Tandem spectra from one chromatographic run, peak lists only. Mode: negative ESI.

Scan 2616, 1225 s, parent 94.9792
76.9687 / 829; 94.9793 / 999

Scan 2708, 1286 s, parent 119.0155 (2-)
56.1877 / 64; 58.8235 / 78; 60.9736 / 166; 61.5149 / 100
61.8481 / 65; 62.1638 / 72; 62.7437 / 69; 63.5535 / 149
67.9456 / 70; 69.9078 / 94; 76.9687 / 771; 78.3730 / 97
82.5685 / 77; 84.6136 / 137; 87.3004 / 82; 88.4745 / 90
91.1163 / 73; 94.9793 / 787; 100.6694 / 83; 101.0050 / 85
115.5610 / 77; 119.0155 / 999

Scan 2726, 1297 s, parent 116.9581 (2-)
53.4372 / 555; 55.3179 / 572; 57.8434 / 670; 58.5767 / 554
59.1979 / 590; 60.3395 / 857; 60.5985 / 767; 60.9919 / 771
62.1666 / 733; 62.7423 / 667; 63.8341 / 701; 64.1152 / 790
65.8408 / 542; 67.9449 / 553; 69.9058 / 814; 78.3706 / 659
78.4039 / 817; 81.1459 / 604; 84.6140 / 999; 88.4774 / 760
99.9245 / 563; 100.6654 / 569

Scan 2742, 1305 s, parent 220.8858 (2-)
56.9945 / 412; 59.9840 / 419; 60.5983 / 21; 60.9919 / 25
61.9156 / 20; 62.1665 / 27; 69.9091 / 21; 72.9685 / 121
77.2724 / 21; 78.3770 / 31; 79.1721 / 18; 84.6162 / 21
86.6293 / 24; 88.4766 / 23; 96.7409 / 18; 114.9633 / 18
115.5643 / 16; 157.2894 / 20; 214.0514 / 35; 214.0760 / 42
220.8863 / 999; 238.8974 / 160

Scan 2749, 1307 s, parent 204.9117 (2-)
50.3338 / 13; 56.9945 / 535; 59.9840 / 452; 62.1645 / 14
64.5406 / 14; 65.6937 / 14; 69.8826 / 14; 69.9085 / 19
72.1309 / 15; 72.9684 / 28; 78.3735 / 31; 82.1588 / 15
84.4642 / 14; 84.6143 / 25; 100.6696 / 19; 114.9634 / 20
164.6344 / 14; 167.5521 / 14; 198.6071 / 14; 204.9121 / 999
214.8281 / 49; 222.9231 / 161

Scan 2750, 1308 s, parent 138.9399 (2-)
56.9945 / 943; 58.9471 / 393; 59.9839 / 999; 60.3388 / 406
62.1655 / 664; 62.1844 / 507; 62.7265 / 459; 63.2768 / 608
63.8336 / 595; 64.1454 / 382; 64.9698 / 443; 67.6378 / 508
69.9071 / 621; 73.5995 / 410; 78.3719 / 554; 79.9528 / 401
84.6136 / 467; 88.4285 / 442; 97.6263 / 428; 134.0250 / 540
157.2890 / 456; 157.3826 / 373

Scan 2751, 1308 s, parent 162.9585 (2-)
56.9945 / 999; 58.8247 / 42; 59.9839 / 68; 60.7292 / 41
60.9215 / 42; 62.1666 / 52; 62.5911 / 74; 62.7441 / 42
69.9084 / 64; 72.8255 / 42; 72.9830 / 47; 74.9771 / 42
78.3453 / 55; 78.3741 / 68; 85.2080 / 51; 115.5633 / 44
122.9666 / 86; 134.0240 / 46; 140.9769 / 245; 162.9590 / 53
166.9564 / 149; 184.9669 / 691

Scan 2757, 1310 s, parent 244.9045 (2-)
56.9945 / 420; 59.9840 / 355; 61.6480 / 30; 62.1679 / 36
63.2554 / 25; 66.8806 / 27; 69.9095 / 32; 78.3763 / 52
84.6167 / 48; 85.5350 / 27; 93.9288 / 27; 162.9592 / 69
188.9384 / 601; 191.3723 / 26; 204.9120 / 405; 206.9488 / 999
215.6105 / 76; 217.0904 / 26; 222.9223 / 67; 244.9052 / 63
250.9386 / 455; 266.9130 / 120

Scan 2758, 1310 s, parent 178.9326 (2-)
54.5780 / 42; 56.9945 / 912; 59.9839 / 120; 60.0174 / 49
62.1692 / 45; 65.8418 / 42; 69.9083 / 66; 77.8335 / 42
78.3438 / 58; 78.3781 / 55; 84.6188 / 60; 87.3006 / 58
88.4786 / 75; 100.6658 / 59; 104.4617 / 43; 115.5634 / 56
122.9657 / 157; 140.9771 / 361; 166.9556 / 196; 182.9284 / 50
184.9669 / 999; 187.1904 / 42

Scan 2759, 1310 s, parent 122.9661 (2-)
52.7610 / 428; 56.9945 / 829; 59.9839 / 999; 60.4680 / 425
61.2527 / 375; 62.1700 / 370; 62.3176 / 515; 73.0108 / 412
78.3771 / 798; 79.1728 / 414; 84.6192 / 387; 88.4807 / 509
100.6709 / 454; 119.3648 / 375

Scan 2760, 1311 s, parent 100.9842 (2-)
56.4551 / 516; 56.8886 / 591; 59.9540 / 547; 60.5972 / 491
61.2524 / 561; 61.2674 / 470; 61.6497 / 999; 62.1662 / 644
62.7956 / 485; 63.6933 / 584; 63.8346 / 552; 64.5379 / 623
77.8354 / 528; 78.3766 / 671; 81.0067 / 540; 82.7742 / 555
84.6178 / 773; 88.4800 / 723; 115.5655 / 609

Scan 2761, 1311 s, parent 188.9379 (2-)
56.9705 / 65; 56.9945 / 865; 59.8272 / 58; 59.9840 / 663
61.9148 / 59; 62.1691 / 70; 63.8326 / 62; 64.1135 / 73
64.5397 / 58; 69.8310 / 61; 78.3732 / 115; 82.3629 / 67
82.9849 / 58; 88.4753 / 71; 103.7856 / 71; 117.8128 / 58
134.0257 / 61; 162.9586 / 84; 167.3549 / 55; 187.2350 / 57
188.9380 / 735; 206.9490 / 999

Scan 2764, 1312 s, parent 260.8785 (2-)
56.9945 / 215; 59.9840 / 270; 60.7282 / 27; 61.5156 / 27
62.1831 / 26; 63.4150 / 48; 66.1342 / 25; 78.3728 / 33
84.4517 / 27; 84.6143 / 41; 88.4755 / 32; 91.9620 / 24
100.6723 / 24; 108.8398 / 33; 134.0281 / 26; 168.1524 / 24
204.8903 / 53; 204.9121 / 999; 213.0367 / 95; 220.8858 / 93
222.9225 / 192; 266.9126 / 266

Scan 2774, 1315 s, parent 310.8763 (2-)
56.9946 / 597; 59.9554 / 118; 59.9839 / 450; 61.9159 / 148
62.1679 / 139; 67.1830 / 115; 69.9095 / 165; 78.3755 / 147
84.6176 / 163; 88.4782 / 142; 115.5672 / 116; 157.2949 / 104
188.9388 / 462; 204.9127 / 553; 206.9486 / 999; 212.1078 / 383
212.1331 / 217; 250.9391 / 303; 266.9128 / 226; 303.0454 / 164
310.8777 / 879; 328.8895 / 240

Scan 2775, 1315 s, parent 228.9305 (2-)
56.9945 / 392; 59.9840 / 262; 63.4141 / 20; 78.3728 / 24
84.6188 / 27; 88.4798 / 21; 100.6694 / 21; 114.9635 / 29
162.9596 / 61; 188.9381 / 575; 206.9487 / 999; 213.8225 / 35
213.8463 / 28; 228.9310 / 71

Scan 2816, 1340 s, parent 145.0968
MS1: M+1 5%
62.0458 / 92; 69.8827 / 112; 69.9085 / 119; 76.8997 / 95
125.9300 / 86; 145.0970 / 999

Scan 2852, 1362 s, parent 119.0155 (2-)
56.7712 / 70; 57.9646 / 67; 58.9472 / 72; 59.3378 / 78
59.8468 / 65; 60.7282 / 95; 60.9739 / 108; 63.4145 / 81
64.2555 / 72; 67.4856 / 65; 69.9066 / 86; 72.1311 / 71
76.9688 / 857; 78.3754 / 111; 88.4768 / 93; 89.7024 / 67
94.9792 / 766; 100.6644 / 78; 101.0047 / 75; 115.5628 / 77
119.0155 / 999; 134.0214 / 67

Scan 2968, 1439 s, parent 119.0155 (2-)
50.7591 / 76; 60.9738 / 201; 60.9890 / 106; 61.5152 / 100
62.1725 / 96; 62.3206 / 88; 62.7249 / 79; 63.0008 / 105
63.2774 / 108; 67.6378 / 81; 69.9078 / 158; 69.9116 / 75
76.9687 / 826; 78.3735 / 131; 84.6221 / 95; 88.4296 / 82
88.4763 / 96; 94.9792 / 999; 95.1895 / 74; 95.3600 / 82
119.0155 / 983; 134.0274 / 77

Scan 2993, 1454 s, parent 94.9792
76.9687 / 878; 94.9793 / 999

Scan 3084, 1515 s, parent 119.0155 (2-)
60.2097 / 62; 60.9739 / 149; 61.2523 / 91; 62.1736 / 111
62.7238 / 108; 69.9114 / 90; 75.6758 / 69; 75.9609 / 75
76.9687 / 771; 78.3761 / 109; 78.4086 / 91; 84.6265 / 115
87.0717 / 71; 88.4817 / 96; 91.7191 / 80; 94.9794 / 849
99.4096 / 83; 100.6677 / 77; 115.5639 / 95; 119.0155 / 999

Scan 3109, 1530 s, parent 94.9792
76.9687 / 854; 94.9792 / 999

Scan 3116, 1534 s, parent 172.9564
76.9687 / 62; 94.9793 / 28; 154.9460 / 999; 172.9567 / 287

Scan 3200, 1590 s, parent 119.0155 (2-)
53.7263 / 92; 60.7279 / 102; 60.8572 / 106; 60.9739 / 152
61.6484 / 100; 62.0521 / 82; 62.1764 / 92; 62.7271 / 128
63.4145 / 90; 65.4765 / 84; 66.8815 / 83; 74.9284 / 81
76.9687 / 786; 78.3779 / 139; 82.9839 / 80; 88.4805 / 123
93.1852 / 80; 94.9792 / 999; 100.6696 / 80; 115.5694 / 90
117.0001 / 110; 119.0156 / 919

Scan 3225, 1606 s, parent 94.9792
76.9687 / 874; 94.9792 / 999

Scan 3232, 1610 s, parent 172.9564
76.9687 / 60; 94.9792 / 33; 154.9460 / 999; 172.9566 / 306

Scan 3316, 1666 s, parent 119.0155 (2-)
59.8075 / 72; 60.9738 / 176; 62.1775 / 167; 62.4532 / 80
63.9745 / 74; 67.7914 / 71; 69.9100 / 90; 76.1614 / 69
76.9687 / 801; 78.3441 / 71; 78.3766 / 114; 78.4521 / 76
84.6299 / 105; 86.1890 / 88; 88.4794 / 110; 93.1831 / 76
94.9791 / 977; 100.6694 / 113; 119.0156 / 999

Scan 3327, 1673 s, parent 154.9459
59.0716 / 9; 62.0578 / 8; 64.9701 / 10; 68.0988 / 9
69.9087 / 12; 76.9688 / 19; 134.0253 / 11; 154.9461 / 999

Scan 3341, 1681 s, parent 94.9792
76.9687 / 827; 94.9793 / 999

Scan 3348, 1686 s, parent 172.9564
76.9687 / 67; 94.9795 / 36; 154.9460 / 999; 172.9567 / 272

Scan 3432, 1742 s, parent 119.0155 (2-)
51.6258 / 80; 58.3301 / 108; 60.4694 / 71; 60.9738 / 160
62.2515 / 64; 63.0003 / 90; 69.9112 / 92; 74.8807 / 68
76.9687 / 793; 78.3786 / 129; 81.4452 / 78; 81.6225 / 67
88.4829 / 91; 94.9793 / 905; 100.6748 / 76; 119.0156 / 999
121.2457 / 73

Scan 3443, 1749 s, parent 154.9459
61.9165 / 8; 62.0628 / 9; 76.9688 / 19; 134.0335 / 10
154.9461 / 999

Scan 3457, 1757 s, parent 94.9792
76.9687 / 843; 94.9793 / 999

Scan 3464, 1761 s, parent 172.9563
76.9687 / 57; 94.9792 / 36; 154.9460 / 999; 172.9565 / 278

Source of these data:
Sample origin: Mus musculus
Instrument: Thermo Q Exactive Orbitrap
Preparation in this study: Retinas extracted in 80% methanol with isotope-labelled amino acid standards, bead homogenized, dried, reconstituted in water. Z-HILIC/pHILIC column, pH 9 gradient, Q Exactive Orbitrap with polarity switching.
Sample: strain: C57BL/6J; treatment: vehicle (PBS); material: retina; health: oxygen-induced retinopathy; time: postnatal day 17
Project: Exogenous L-serine supply protects against retinopathy of prematurity in a murine model
